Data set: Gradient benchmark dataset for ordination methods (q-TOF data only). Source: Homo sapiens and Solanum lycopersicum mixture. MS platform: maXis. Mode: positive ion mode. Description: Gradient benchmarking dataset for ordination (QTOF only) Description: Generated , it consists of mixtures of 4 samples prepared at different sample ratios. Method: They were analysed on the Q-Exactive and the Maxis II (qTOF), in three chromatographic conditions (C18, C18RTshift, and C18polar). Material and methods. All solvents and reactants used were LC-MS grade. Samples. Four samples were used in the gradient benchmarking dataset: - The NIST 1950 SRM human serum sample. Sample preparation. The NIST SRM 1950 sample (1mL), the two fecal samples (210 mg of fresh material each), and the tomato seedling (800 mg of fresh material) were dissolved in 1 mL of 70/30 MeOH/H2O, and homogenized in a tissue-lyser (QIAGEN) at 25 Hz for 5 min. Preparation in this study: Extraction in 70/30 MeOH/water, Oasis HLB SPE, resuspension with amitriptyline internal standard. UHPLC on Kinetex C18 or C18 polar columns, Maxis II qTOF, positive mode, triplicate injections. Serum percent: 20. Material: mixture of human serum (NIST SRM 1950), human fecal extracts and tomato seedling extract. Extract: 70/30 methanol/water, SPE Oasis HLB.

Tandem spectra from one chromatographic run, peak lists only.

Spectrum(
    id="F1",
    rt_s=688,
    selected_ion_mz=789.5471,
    moz=np.array([124.995, 184.072, 185.076, 186.078, 219.173, 337.276, 349.245, 357.281, 358.274, 359.257, 359.288, 397.272, 415.285, 416.279, 611.473, 786.593, 787.521, 787.612]),
    i=np.array([52, 999, 101, 48, 140, 52, 37, 46, 36, 31, 53, 243, 267, 59, 44, 65, 47, 38])
)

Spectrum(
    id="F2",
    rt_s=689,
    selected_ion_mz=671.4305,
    moz=np.array([125.092, 149.134, 179.072, 297.130, 317.209, 335.181, 336.191, 337.267, 391.207, 392.216, 517.374, 669.461]),
    i=np.array([111, 117, 112, 114, 119, 999, 150, 142, 649, 117, 112, 148])
)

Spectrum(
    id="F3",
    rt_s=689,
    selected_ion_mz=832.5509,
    moz=np.array([81.068, 184.070, 262.250, 263.258, 280.260, 313.271, 314.273, 360.230, 361.226, 404.309, 422.321, 423.331, 434.266, 650.520, 654.484, 655.488, 672.502, 673.494]),
    i=np.array([49, 180, 226, 96, 273, 999, 201, 115, 51, 131, 309, 98, 111, 58, 105, 56, 246, 127])
)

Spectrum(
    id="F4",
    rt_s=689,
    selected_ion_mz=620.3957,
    moz=np.array([289.942, 291.941, 331.954, 351.961, 352.946, 353.955, 373.965, 393.970, 395.964, 413.978, 415.973, 455.987, 457.981, 475.993, 477.989, 540.006, 541.009, 558.017]),
    i=np.array([50, 38, 105, 85, 38, 47, 48, 188, 39, 123, 129, 198, 69, 219, 395, 999, 89, 329])
)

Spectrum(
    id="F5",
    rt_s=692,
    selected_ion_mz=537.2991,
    moz=np.array([144.079, 149.128, 282.282, 283.276, 293.211, 535.288]),
    i=np.array([916, 879, 879, 999, 661, 826])
)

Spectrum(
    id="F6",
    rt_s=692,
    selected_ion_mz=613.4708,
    moz=np.array([107.083, 121.100, 133.100, 135.116, 147.118, 149.130, 161.130, 173.131, 175.146, 243.210, 259.205, 261.219, 335.256, 337.273, 521.439, 595.474, 596.478, 613.479]),
    i=np.array([145, 261, 213, 270, 197, 148, 230, 297, 169, 171, 193, 240, 577, 169, 164, 324, 202, 999])
)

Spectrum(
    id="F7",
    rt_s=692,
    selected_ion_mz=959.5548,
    moz=np.array([162.139, 335.252, 336.256, 337.268, 365.116, 519.303, 537.325, 681.344, 682.291, 682.347, 683.365, 797.532, 798.519]),
    i=np.array([55, 140, 74, 72, 55, 104, 45, 999, 46, 308, 57, 139, 51])
)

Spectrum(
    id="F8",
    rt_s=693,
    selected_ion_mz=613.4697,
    moz=np.array([95.084, 109.099, 133.099, 135.115, 147.114, 159.115, 161.131, 173.132, 187.148, 201.166, 243.214, 259.206, 261.218, 333.239, 335.257, 336.260, 337.271, 595.472]),
    i=np.array([407, 362, 416, 521, 412, 517, 393, 478, 515, 341, 321, 491, 999, 316, 880, 376, 659, 498])
)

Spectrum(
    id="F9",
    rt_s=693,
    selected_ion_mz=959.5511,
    moz=np.array([335.264, 336.265, 681.345, 682.356, 683.354, 797.520, 798.520]),
    i=np.array([61, 63, 999, 312, 93, 102, 49])
)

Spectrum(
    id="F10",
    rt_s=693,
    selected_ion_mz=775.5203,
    moz=np.array([109.096, 121.101, 133.102, 135.118, 145.100, 161.133, 173.133, 184.073, 243.213, 259.208, 261.220, 262.225, 279.231, 335.257, 336.261, 337.270, 613.482, 614.487]),
    i=np.array([69, 90, 60, 69, 84, 68, 78, 71, 62, 69, 266, 76, 64, 999, 260, 85, 128, 83])
)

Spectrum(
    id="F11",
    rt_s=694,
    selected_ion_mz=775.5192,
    moz=np.array([109.100, 121.100, 133.100, 147.116, 149.130, 159.115, 161.130, 173.131, 175.146, 243.210, 259.205, 261.221, 333.239, 335.257, 336.261, 337.267, 613.479, 614.484]),
    i=np.array([77, 107, 82, 71, 88, 66, 82, 72, 75, 78, 85, 273, 84, 999, 239, 99, 146, 79])
)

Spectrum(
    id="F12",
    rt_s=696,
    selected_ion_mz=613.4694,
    moz=np.array([95.084, 107.084, 109.099, 119.083, 121.099, 133.100, 135.115, 145.100, 147.116, 149.131, 159.116, 161.131, 173.132, 259.204, 261.221, 335.257, 337.272, 595.469]),
    i=np.array([302, 281, 388, 262, 367, 349, 412, 318, 432, 338, 335, 370, 372, 488, 742, 999, 455, 396])
)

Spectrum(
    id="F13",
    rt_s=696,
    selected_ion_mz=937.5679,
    moz=np.array([121.101, 135.114, 145.048, 147.114, 149.128, 163.059, 173.131, 259.205, 261.222, 333.244, 335.259, 336.261, 337.270, 369.238, 405.260, 595.474, 613.477, 757.533]),
    i=np.array([62, 48, 60, 45, 73, 70, 53, 53, 190, 48, 999, 246, 81, 88, 54, 57, 109, 44])
)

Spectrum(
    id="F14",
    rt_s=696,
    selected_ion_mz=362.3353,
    moz=np.array([81.067, 93.068, 95.084, 107.083, 109.096, 110.098, 121.098, 123.076, 123.116, 135.114, 146.100, 166.121, 171.075, 182.152, 222.186, 236.210, 289.256, 292.266]),
    i=np.array([493, 767, 665, 999, 469, 465, 465, 660, 725, 441, 460, 771, 413, 790, 655, 386, 479, 599])
)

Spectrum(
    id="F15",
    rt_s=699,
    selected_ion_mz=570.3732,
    moz=np.array([161.128, 175.147, 182.050, 183.048, 184.044, 194.044, 196.059, 197.061, 250.112, 251.120, 283.259, 285.301, 311.294, 502.327, 503.335, 514.324, 515.330, 568.568]),
    i=np.array([84, 68, 999, 73, 77, 278, 200, 78, 380, 70, 201, 66, 75, 170, 85, 291, 114, 143])
)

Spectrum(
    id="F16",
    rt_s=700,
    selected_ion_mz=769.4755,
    moz=np.array([95.086, 109.090, 149.132, 184.074, 185.075, 219.173, 249.186, 252.271, 337.265, 338.311, 357.277, 362.313, 489.249, 491.260, 519.288, 767.398, 767.473, 769.484]),
    i=np.array([35, 33, 43, 448, 53, 36, 41, 45, 37, 49, 95, 61, 38, 89, 40, 49, 315, 999])
)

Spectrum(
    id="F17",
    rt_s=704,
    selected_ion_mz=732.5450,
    moz=np.array([119.086, 184.072, 185.075, 262.250, 263.233, 272.257, 280.262, 281.266, 298.276, 314.282, 316.283, 414.302, 534.486, 535.487, 552.500, 553.499, 554.501, 570.504]),
    i=np.array([28, 999, 118, 107, 30, 54, 142, 62, 95, 34, 41, 57, 50, 44, 244, 132, 40, 86])
)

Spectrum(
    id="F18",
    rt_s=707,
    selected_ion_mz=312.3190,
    moz=np.array([88.070, 97.057, 102.091, 116.106, 121.100, 128.104, 144.136, 155.081, 158.151, 186.190, 201.200, 218.869, 228.229]),
    i=np.array([496, 233, 999, 737, 311, 309, 393, 268, 230, 338, 219, 257, 260])
)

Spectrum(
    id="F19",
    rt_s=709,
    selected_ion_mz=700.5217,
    moz=np.array([121.102, 123.115, 184.040, 184.072, 236.234, 248.235, 249.239, 250.250, 262.249, 263.254, 266.249, 280.261, 502.464, 504.491, 520.472, 571.473, 643.291, 644.296]),
    i=np.array([54, 50, 68, 999, 81, 616, 146, 90, 494, 247, 85, 104, 188, 75, 127, 59, 105, 59])
)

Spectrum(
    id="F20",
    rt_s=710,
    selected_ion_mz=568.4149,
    moz=np.array([119.084, 133.100, 143.084, 145.100, 147.115, 157.100, 159.115, 169.100, 171.116, 173.131, 175.148, 183.114, 185.132, 187.147, 195.116, 197.132, 209.132, 211.148]),
    i=np.array([777, 574, 345, 999, 393, 672, 658, 376, 681, 636, 357, 606, 560, 408, 430, 713, 605, 511])
)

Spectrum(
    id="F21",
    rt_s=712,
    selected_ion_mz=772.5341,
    moz=np.array([142.082, 184.072, 195.009, 195.121, 255.217, 313.271, 314.272, 315.273, 362.304, 363.307, 364.314, 460.277, 665.552, 712.593, 713.594, 769.486, 770.510, 772.539]),
    i=np.array([92, 458, 71, 39, 106, 257, 69, 41, 999, 166, 67, 51, 52, 110, 75, 42, 64, 87])
)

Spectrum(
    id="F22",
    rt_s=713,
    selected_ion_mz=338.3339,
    moz=np.array([93.069, 95.084, 97.063, 97.099, 100.074, 107.084, 109.100, 111.077, 111.117, 114.090, 121.099, 128.106, 135.115, 139.109, 142.123, 149.132, 303.307, 321.313]),
    i=np.array([448, 534, 659, 507, 617, 959, 567, 688, 326, 454, 793, 312, 999, 424, 412, 585, 363, 335])
)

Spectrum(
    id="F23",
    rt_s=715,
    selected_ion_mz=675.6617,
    moz=np.array([97.099, 111.114, 114.090, 125.132, 142.123, 149.133, 163.147, 170.153, 184.074, 184.169, 240.235, 247.244, 303.305, 304.305, 321.315, 322.320, 338.341, 339.345]),
    i=np.array([51, 54, 48, 43, 43, 51, 52, 48, 165, 54, 59, 44, 188, 45, 320, 55, 999, 225])
)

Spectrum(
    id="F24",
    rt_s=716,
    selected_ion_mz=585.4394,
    moz=np.array([95.085, 119.085, 121.099, 133.101, 135.114, 145.099, 147.114, 159.116, 161.131, 173.131, 187.148, 203.181, 215.179, 261.219, 307.222, 335.257, 493.408, 567.440]),
    i=np.array([823, 778, 762, 792, 668, 824, 730, 911, 727, 759, 871, 650, 762, 899, 962, 734, 999, 846])
)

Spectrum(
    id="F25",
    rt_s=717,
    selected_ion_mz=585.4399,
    moz=np.array([109.100, 121.099, 123.115, 133.100, 135.116, 145.100, 147.115, 149.132, 159.115, 161.133, 173.133, 175.147, 187.147, 215.179, 261.221, 307.227, 335.258, 567.439]),
    i=np.array([518, 644, 580, 534, 807, 624, 947, 563, 674, 696, 794, 507, 545, 555, 649, 756, 999, 829])
)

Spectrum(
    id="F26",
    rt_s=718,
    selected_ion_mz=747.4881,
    moz=np.array([121.099, 133.098, 135.114, 149.133, 159.116, 173.133, 184.073, 185.131, 215.178, 233.191, 259.209, 261.220, 307.226, 308.230, 335.258, 336.260, 585.453, 586.455]),
    i=np.array([138, 124, 154, 105, 154, 190, 138, 110, 167, 111, 117, 245, 999, 192, 703, 189, 288, 108])
)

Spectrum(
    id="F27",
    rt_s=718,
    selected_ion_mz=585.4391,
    moz=np.array([109.100, 121.099, 133.100, 135.116, 145.100, 147.116, 149.132, 159.116, 161.131, 173.132, 187.147, 213.161, 215.180, 261.221, 307.226, 335.257, 493.404, 567.442]),
    i=np.array([622, 765, 771, 848, 704, 865, 691, 855, 642, 798, 586, 525, 604, 610, 958, 999, 500, 783])
)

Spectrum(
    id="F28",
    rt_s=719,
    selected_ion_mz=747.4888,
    moz=np.array([107.084, 121.100, 131.085, 133.100, 135.115, 145.099, 147.115, 149.131, 159.116, 173.134, 215.176, 233.190, 261.222, 307.226, 308.230, 335.258, 336.260, 585.452]),
    i=np.array([130, 170, 105, 141, 204, 100, 191, 136, 143, 99, 195, 149, 178, 999, 198, 621, 108, 215])
)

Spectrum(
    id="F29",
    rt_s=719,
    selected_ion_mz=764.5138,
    moz=np.array([121.098, 124.997, 135.116, 149.133, 173.133, 184.072, 185.074, 186.078, 215.176, 233.191, 261.218, 307.226, 308.229, 335.257, 336.259, 491.262, 567.443, 585.448]),
    i=np.array([44, 31, 35, 42, 33, 999, 144, 42, 57, 40, 62, 371, 72, 273, 85, 60, 54, 32])
)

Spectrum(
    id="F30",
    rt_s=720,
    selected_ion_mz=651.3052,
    moz=np.array([459.214, 460.213, 473.240, 485.232, 486.206, 503.245, 545.250, 549.293, 550.293, 559.269, 560.272, 561.282, 577.283, 587.264, 588.266, 619.292, 620.295, 621.300]),
    i=np.array([66, 35, 63, 34, 31, 34, 30, 60, 28, 999, 346, 70, 53, 179, 98, 538, 194, 44])
)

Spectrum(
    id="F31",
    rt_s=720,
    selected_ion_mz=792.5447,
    moz=np.array([87.040, 89.061, 109.063, 163.152, 179.141, 184.071, 185.074, 233.192, 277.212, 307.227, 335.254, 337.275, 339.287, 351.261, 613.473, 614.479, 789.580]),
    i=np.array([58, 57, 71, 55, 95, 999, 76, 79, 54, 122, 101, 143, 65, 78, 69, 74, 66])
)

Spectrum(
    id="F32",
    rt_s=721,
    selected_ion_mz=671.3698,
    moz=np.array([221.114, 286.027, 288.031, 308.293, 309.297, 310.304, 318.052, 320.051, 333.205, 335.215, 346.082, 348.080, 364.097, 366.092, 642.281, 669.468]),
    i=np.array([23, 182, 32, 999, 165, 25, 116, 38, 27, 31, 53, 20, 77, 26, 30, 120])
)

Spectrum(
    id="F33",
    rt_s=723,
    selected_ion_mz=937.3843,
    moz=np.array([109.104, 123.082, 347.090, 491.266, 519.388, 769.432, 769.483, 770.490, 771.484, 933.667, 934.221, 935.571]),
    i=np.array([48, 43, 46, 116, 43, 166, 999, 420, 129, 49, 46, 546])
)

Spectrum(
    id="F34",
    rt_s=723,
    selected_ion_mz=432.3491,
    moz=np.array([135.081, 151.075, 152.080, 163.076, 163.109, 164.083, 165.090, 173.098, 176.084, 177.091, 189.089, 190.099, 191.106, 192.109, 203.104, 205.121, 217.118, 414.337]),
    i=np.array([36, 300, 73, 37, 35, 276, 26, 42, 35, 26, 176, 56, 999, 105, 52, 39, 30, 25])
)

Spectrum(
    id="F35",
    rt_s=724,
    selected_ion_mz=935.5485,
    moz=np.array([97.028, 133.099, 145.108, 189.088, 336.264, 347.095, 491.250, 519.289, 657.342, 658.342, 681.358, 769.489, 770.487, 771.490, 773.505, 773.555]),
    i=np.array([81, 79, 85, 81, 103, 86, 83, 156, 286, 139, 139, 999, 271, 113, 124, 78])
)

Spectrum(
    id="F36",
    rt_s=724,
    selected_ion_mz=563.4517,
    moz=np.array([109.100, 119.085, 121.101, 123.119, 133.102, 135.116, 147.112, 149.131, 173.133, 215.179, 216.184, 233.189, 234.198, 257.245, 307.227, 308.230, 313.273, 314.275]),
    i=np.array([125, 162, 185, 120, 123, 270, 152, 329, 176, 565, 142, 471, 116, 133, 380, 154, 999, 122])
)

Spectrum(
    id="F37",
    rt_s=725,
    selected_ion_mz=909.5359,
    moz=np.array([157.088, 181.081, 283.017, 292.222, 307.231, 313.270, 347.106, 491.266, 519.288, 653.312, 654.323, 655.322, 659.368, 660.359, 747.496, 769.487, 770.479, 771.490]),
    i=np.array([102, 101, 123, 95, 116, 130, 106, 199, 112, 893, 341, 96, 543, 242, 215, 999, 438, 203])
)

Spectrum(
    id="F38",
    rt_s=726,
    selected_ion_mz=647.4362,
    moz=np.array([140.989, 161.093, 177.101, 181.127, 207.133, 237.109, 240.178, 248.098, 313.276, 335.183, 336.191, 337.184, 391.210, 392.221, 644.288, 645.492]),
    i=np.array([56, 55, 56, 53, 52, 78, 53, 55, 68, 999, 112, 53, 545, 82, 68, 68])
)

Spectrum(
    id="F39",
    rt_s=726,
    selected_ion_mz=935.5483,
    moz=np.array([327.094, 335.263, 519.297, 657.271, 657.338, 658.349, 681.338, 683.364, 769.481, 770.493]),
    i=np.array([135, 139, 245, 169, 224, 214, 335, 164, 999, 316])
)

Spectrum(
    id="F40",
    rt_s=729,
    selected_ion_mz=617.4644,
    moz=np.array([168.003, 287.942, 308.936, 311.952, 331.955, 335.217, 339.245, 393.973, 413.970, 415.970, 455.990, 460.229, 475.996, 477.988, 540.004, 558.005, 561.285, 615.464]),
    i=np.array([125, 139, 184, 119, 224, 479, 423, 402, 231, 119, 425, 117, 282, 327, 999, 341, 178, 117])
)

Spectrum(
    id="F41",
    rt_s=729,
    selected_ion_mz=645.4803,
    moz=np.array([133.096, 135.115, 147.119, 181.082, 183.114, 237.115, 347.259, 446.659, 519.414, 643.465]),
    i=np.array([225, 290, 248, 296, 228, 239, 364, 219, 350, 999])
)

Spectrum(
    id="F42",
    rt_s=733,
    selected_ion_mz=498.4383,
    moz=np.array([149.132, 181.082, 196.207, 197.213, 208.170, 208.205, 209.209, 210.216, 222.224, 226.212]),
    i=np.array([32, 29, 292, 46, 56, 999, 155, 43, 39, 91])
)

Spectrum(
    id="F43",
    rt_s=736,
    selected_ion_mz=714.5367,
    moz=np.array([233.223, 245.226, 250.252, 251.255, 262.252, 263.255, 264.261, 272.256, 280.262, 281.264, 504.481, 516.477, 517.479, 518.490, 519.501, 534.487, 535.489, 696.544]),
    i=np.array([41, 44, 107, 21, 999, 192, 32, 47, 129, 25, 34, 116, 44, 39, 21, 89, 26, 27])
)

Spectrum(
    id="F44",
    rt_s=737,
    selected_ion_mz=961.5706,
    moz=np.array([197.077, 337.277, 443.231, 681.350, 682.359, 683.358, 684.375, 799.538]),
    i=np.array([171, 140, 124, 999, 188, 437, 193, 144])
)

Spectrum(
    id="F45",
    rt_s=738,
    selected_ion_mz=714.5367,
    moz=np.array([233.226, 245.226, 250.252, 262.252, 263.255, 272.258, 280.262, 504.477, 516.476, 517.479, 518.490, 534.487, 535.489, 696.541]),
    i=np.array([44, 36, 97, 999, 203, 53, 118, 38, 153, 51, 44, 94, 34, 27])
)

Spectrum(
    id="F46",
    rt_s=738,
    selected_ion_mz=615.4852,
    moz=np.array([95.083, 109.099, 121.102, 123.115, 135.117, 137.131, 147.115, 149.131, 161.132, 175.147, 182.044, 261.219, 263.235, 335.260, 337.275, 597.486, 598.491, 615.494]),
    i=np.array([184, 186, 158, 169, 186, 192, 225, 183, 231, 215, 158, 331, 216, 373, 577, 401, 172, 999])
)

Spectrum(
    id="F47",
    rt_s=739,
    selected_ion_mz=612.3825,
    moz=np.array([121.096, 123.115, 135.114, 147.116, 149.128, 182.048, 183.051, 194.046, 196.065, 250.110, 261.219, 335.252, 337.276, 544.328, 545.335, 556.332, 557.336, 597.486]),
    i=np.array([88, 112, 66, 95, 65, 999, 74, 130, 267, 229, 78, 85, 146, 270, 80, 303, 70, 86])
)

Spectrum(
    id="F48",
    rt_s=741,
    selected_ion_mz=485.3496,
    moz=np.array([102.095, 161.101, 163.147, 200.206, 225.080, 228.204, 228.235, 229.220, 246.245, 252.171, 283.262, 411.190]),
    i=np.array([174, 153, 195, 148, 181, 148, 391, 223, 172, 144, 999, 146])
)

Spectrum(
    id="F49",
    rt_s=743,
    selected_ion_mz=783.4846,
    moz=np.array([124.999, 146.982, 184.072, 185.075, 210.222, 505.279, 519.295, 599.500]),
    i=np.array([22, 64, 999, 60, 21, 50, 41, 25])
)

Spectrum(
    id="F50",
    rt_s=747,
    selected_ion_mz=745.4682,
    moz=np.array([137.054, 148.996, 184.073, 185.081, 191.184, 262.254, 263.265, 307.227, 311.257, 354.188, 491.263, 492.270, 495.287, 496.292, 531.412, 550.520, 600.505, 621.480]),
    i=np.array([54, 157, 999, 87, 55, 210, 72, 87, 58, 63, 357, 112, 150, 67, 51, 127, 52, 56])
)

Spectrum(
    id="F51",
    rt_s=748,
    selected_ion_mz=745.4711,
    moz=np.array([86.092, 109.101, 124.999, 127.038, 148.997, 184.073, 185.076, 237.226, 306.321, 307.229, 469.276, 491.264, 492.262, 495.296, 496.299, 550.502, 575.498, 621.485]),
    i=np.array([46, 39, 55, 40, 97, 999, 63, 48, 50, 84, 58, 731, 197, 265, 73, 69, 77, 52])
)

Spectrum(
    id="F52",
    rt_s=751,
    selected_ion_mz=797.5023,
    moz=np.array([121.100, 131.087, 184.072, 262.226, 262.248, 326.305, 463.248, 519.289, 538.527, 794.568, 795.506]),
    i=np.array([107, 93, 999, 96, 89, 135, 102, 253, 210, 99, 335])
)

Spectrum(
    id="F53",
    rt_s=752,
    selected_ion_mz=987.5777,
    moz=np.array([253.100, 681.347, 710.378]),
    i=np.array([457, 999, 653])
)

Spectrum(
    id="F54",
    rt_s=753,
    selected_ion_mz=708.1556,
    moz=np.array([131.085, 134.980, 184.073, 185.074, 233.152, 358.071, 361.025, 495.269, 551.327, 573.481, 593.450, 594.453, 595.470, 596.442, 596.484, 597.493, 607.395, 705.421]),
    i=np.array([179, 312, 999, 198, 152, 249, 145, 477, 576, 136, 304, 258, 728, 164, 192, 390, 216, 152])
)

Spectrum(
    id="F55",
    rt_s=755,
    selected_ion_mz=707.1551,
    moz=np.array([167.054, 184.072, 223.063, 225.052, 285.009, 287.004, 299.060, 300.064, 301.060, 355.070, 356.073, 357.066, 358.068, 359.026, 360.026, 361.027, 362.028, 373.095]),
    i=np.array([305, 999, 520, 577, 268, 398, 877, 491, 387, 730, 638, 812, 395, 495, 319, 504, 240, 299])
)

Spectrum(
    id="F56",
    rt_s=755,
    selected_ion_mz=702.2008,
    moz=np.array([167.054, 184.072, 223.063, 225.042, 281.051, 285.009, 286.009, 299.061, 300.062, 341.019, 355.070, 356.069, 357.066, 359.028, 360.029, 361.027, 371.101, 429.088]),
    i=np.array([118, 300, 495, 269, 121, 395, 99, 549, 126, 108, 999, 283, 167, 529, 171, 91, 210, 154])
)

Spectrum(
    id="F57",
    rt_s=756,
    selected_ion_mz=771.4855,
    moz=np.array([135.113, 179.143, 184.075, 277.212, 301.255, 309.249, 313.273, 335.255, 364.318, 471.294, 493.196, 493.274, 494.286, 495.278, 519.294, 520.298, 589.494, 769.481]),
    i=np.array([66, 71, 999, 87, 80, 75, 119, 85, 108, 63, 58, 730, 121, 60, 399, 87, 73, 112])
)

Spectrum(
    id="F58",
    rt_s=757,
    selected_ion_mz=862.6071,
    moz=np.array([252.267, 253.273, 256.263, 264.267, 265.269, 266.272, 282.275, 283.019, 283.280, 341.308, 490.496, 502.498, 503.496, 504.509, 520.506, 521.514, 522.519, 844.607]),
    i=np.array([149, 27, 22, 999, 213, 20, 118, 20, 41, 20, 24, 88, 31, 29, 358, 119, 46, 45])
)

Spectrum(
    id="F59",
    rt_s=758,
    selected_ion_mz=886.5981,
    moz=np.array([135.107, 149.130, 173.094, 290.135, 305.982, 306.978, 321.255, 323.275, 341.293, 357.282, 358.289, 494.326, 495.330, 496.328, 850.600, 884.463, 884.607, 886.605]),
    i=np.array([42, 42, 44, 55, 144, 84, 44, 64, 77, 205, 42, 999, 432, 55, 46, 60, 394, 142])
)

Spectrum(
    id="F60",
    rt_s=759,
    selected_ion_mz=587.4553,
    moz=np.array([95.084, 109.101, 121.098, 133.099, 135.115, 145.099, 147.114, 149.133, 161.131, 175.148, 189.162, 261.220, 309.242, 335.257, 495.419, 569.457, 570.459, 587.464]),
    i=np.array([151, 141, 160, 148, 221, 152, 212, 153, 208, 141, 141, 212, 330, 310, 145, 224, 145, 999])
)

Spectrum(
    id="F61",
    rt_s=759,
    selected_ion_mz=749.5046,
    moz=np.array([95.084, 109.097, 135.116, 145.097, 148.995, 175.147, 187.149, 217.195, 259.206, 261.223, 301.217, 309.242, 310.242, 335.257, 336.255, 569.458, 587.461, 588.468]),
    i=np.array([123, 127, 143, 120, 143, 93, 102, 91, 109, 215, 101, 999, 159, 724, 108, 172, 258, 87])
)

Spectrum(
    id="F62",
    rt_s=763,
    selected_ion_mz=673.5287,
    moz=np.array([147.114, 163.154, 173.132, 201.161, 213.171, 215.183, 227.142, 245.153, 309.257, 310.263, 311.265, 337.252, 338.253, 338.276, 355.263, 356.266, 357.276, 373.276]),
    i=np.array([95, 61, 60, 50, 55, 81, 93, 149, 394, 147, 55, 294, 63, 60, 999, 221, 68, 70])
)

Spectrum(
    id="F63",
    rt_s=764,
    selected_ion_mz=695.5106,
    moz=np.array([105.070, 126.053, 160.036, 168.094, 183.041, 189.127, 262.249, 305.132, 321.233, 323.254, 357.275, 365.158, 395.248, 552.535, 573.491, 693.499, 695.521]),
    i=np.array([27, 25, 27, 30, 25, 26, 46, 25, 28, 41, 26, 42, 28, 58, 60, 33, 999])
)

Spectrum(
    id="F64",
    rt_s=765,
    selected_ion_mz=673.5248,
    moz=np.array([135.116, 145.101, 147.115, 149.129, 163.146, 199.147, 213.165, 215.178, 227.143, 245.153, 309.256, 310.259, 319.242, 337.252, 338.256, 355.262, 356.266, 357.277]),
    i=np.array([58, 68, 71, 74, 54, 56, 52, 78, 61, 248, 660, 155, 80, 364, 105, 999, 292, 52])
)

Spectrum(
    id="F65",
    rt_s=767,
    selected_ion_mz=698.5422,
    moz=np.array([135.116, 184.071, 250.256, 256.262, 262.250, 263.256, 280.261, 313.272, 317.248, 337.272, 364.258, 500.477, 518.497, 519.491, 573.477, 574.485, 695.527, 696.523]),
    i=np.array([58, 127, 52, 49, 999, 158, 242, 53, 50, 59, 43, 102, 52, 90, 136, 73, 257, 248])
)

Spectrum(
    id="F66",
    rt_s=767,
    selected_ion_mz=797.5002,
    moz=np.array([97.028, 184.072, 185.044, 243.085, 335.257, 336.257, 497.312, 519.293, 520.296, 521.297]),
    i=np.array([24, 75, 24, 33, 108, 33, 57, 999, 339, 46])
)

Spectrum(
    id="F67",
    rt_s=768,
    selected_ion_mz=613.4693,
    moz=np.array([95.084, 109.099, 119.086, 121.100, 133.100, 135.116, 145.100, 147.114, 149.134, 159.116, 161.132, 163.148, 259.206, 261.220, 335.258, 337.271, 521.434, 595.475]),
    i=np.array([337, 424, 324, 377, 367, 385, 437, 410, 351, 384, 477, 343, 583, 813, 999, 524, 431, 529])
)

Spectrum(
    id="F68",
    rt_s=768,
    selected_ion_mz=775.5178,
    moz=np.array([121.101, 133.099, 135.115, 149.131, 184.070, 259.206, 261.220, 303.230, 313.281, 335.260, 336.263, 337.269, 345.239, 364.323, 369.239, 613.486, 614.483, 772.514]),
    i=np.array([107, 93, 101, 76, 70, 166, 262, 71, 98, 999, 253, 101, 94, 128, 134, 141, 74, 74])
)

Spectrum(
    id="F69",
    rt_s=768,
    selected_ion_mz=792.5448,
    moz=np.array([95.083, 109.097, 147.117, 149.131, 173.129, 184.072, 187.148, 243.207, 259.204, 261.222, 262.226, 335.258, 336.261, 337.269, 519.291, 595.469, 596.460, 613.487]),
    i=np.array([37, 47, 56, 40, 39, 115, 53, 54, 49, 131, 48, 999, 234, 87, 127, 47, 47, 63])
)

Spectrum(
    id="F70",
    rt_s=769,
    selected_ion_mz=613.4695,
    moz=np.array([95.083, 109.100, 119.084, 121.099, 133.100, 135.115, 145.100, 147.115, 149.131, 159.116, 161.131, 173.132, 187.148, 259.205, 261.221, 335.257, 337.273, 595.472]),
    i=np.array([331, 296, 374, 458, 434, 482, 416, 490, 413, 333, 388, 444, 437, 579, 794, 999, 477, 543])
)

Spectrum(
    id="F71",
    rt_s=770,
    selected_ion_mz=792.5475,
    moz=np.array([121.100, 131.085, 135.117, 149.131, 161.132, 173.132, 184.073, 241.194, 243.212, 259.200, 261.222, 335.258, 336.262, 337.271, 519.291, 595.475, 596.476, 613.483]),
    i=np.array([50, 39, 68, 57, 40, 50, 104, 68, 78, 47, 192, 999, 237, 68, 155, 81, 41, 44])
)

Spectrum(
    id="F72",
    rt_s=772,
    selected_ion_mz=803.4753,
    moz=np.array([123.081, 135.118, 146.980, 184.050, 184.074, 335.257, 339.278, 409.185, 497.313, 520.304, 521.312, 522.296, 621.480, 623.474, 745.501, 799.518, 800.523, 801.532]),
    i=np.array([41, 48, 55, 41, 999, 112, 41, 57, 72, 58, 103, 63, 124, 41, 73, 142, 404, 115])
)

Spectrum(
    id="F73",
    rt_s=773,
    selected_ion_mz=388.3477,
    moz=np.array([106.072, 107.074, 108.078, 122.095, 179.182, 225.042, 281.188, 370.345]),
    i=np.array([53, 274, 55, 999, 58, 77, 53, 60])
)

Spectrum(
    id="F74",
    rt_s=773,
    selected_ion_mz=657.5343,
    moz=np.array([91.051, 147.116, 148.116, 149.132, 163.153, 175.146, 201.166, 215.181, 235.167, 243.209, 247.171, 247.240, 249.181, 261.185, 265.249, 283.261, 357.277, 358.280]),
    i=np.array([54, 51, 79, 70, 49, 113, 138, 111, 102, 102, 120, 106, 69, 176, 113, 56, 999, 425])
)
